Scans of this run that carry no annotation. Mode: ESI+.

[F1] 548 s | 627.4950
| mz | abundance [%] |
| :-: | :-: |
| 95.0864 | 7 |
| 109.1007 | 7 |
| 135.1168 | 8 |
| 149.1339 | 8 |
| 355.2617 | 6 |
| 542.0129 | 11 |
| 624.0330 | 86 |
| 625.0342 | 20 |
| 625.4826 | 70 |
| 627.4958 | 100 |

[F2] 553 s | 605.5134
| mz | abundance [%] |
| :-: | :-: |
| 95.0849 | 68 |
| 121.1005 | 52 |
| 123.1167 | 47 |
| 133.0995 | 59 |
| 149.1310 | 49 |
| 157.9741 | 54 |
| 585.4847 | 82 |
| 587.5035 | 100 |
| 602.4839 | 48 |
| 603.4924 | 70 |

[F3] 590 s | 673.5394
| mz | abundance [%] |
| :-: | :-: |
| 149.1292 | 3 |
| 161.1315 | 4 |
| 213.1637 | 5 |
| 226.1432 | 3 |
| 341.2785 | 6 |
| 383.3337 | 2 |
| 416.3184 | 8 |
| 670.5017 | 3 |
| 671.5206 | 11 |
| 673.5369 | 100 |

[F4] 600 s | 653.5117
| mz | abundance [%] |
| :-: | :-: |
| 109.1024 | 2 |
| 275.1614 | 2 |
| 282.2783 | 2 |
| 339.2676 | 3 |
| 344.2328 | 4 |
| 356.2939 | 4 |
| 357.2797 | 5 |
| 650.5410 | 5 |
| 651.4971 | 27 |
| 653.5116 | 100 |

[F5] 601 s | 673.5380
| mz | abundance [%] |
| :-: | :-: |
| 184.0723 | 1 |
| 357.2756 | 1 |
| 362.2417 | 1 |
| 363.2513 | 3 |
| 364.2522 | 1 |
| 670.4720 | 1 |
| 670.5157 | 1 |
| 670.5674 | 1 |
| 671.5208 | 7 |
| 673.5372 | 100 |

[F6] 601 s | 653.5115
| mz | abundance [%] |
| :-: | :-: |
| 140.0674 | 3 |
| 344.2348 | 3 |
| 357.2802 | 8 |
| 513.3885 | 4 |
| 514.3962 | 4 |
| 588.5343 | 4 |
| 650.5352 | 4 |
| 651.4977 | 26 |
| 651.7573 | 3 |
| 653.5104 | 100 |
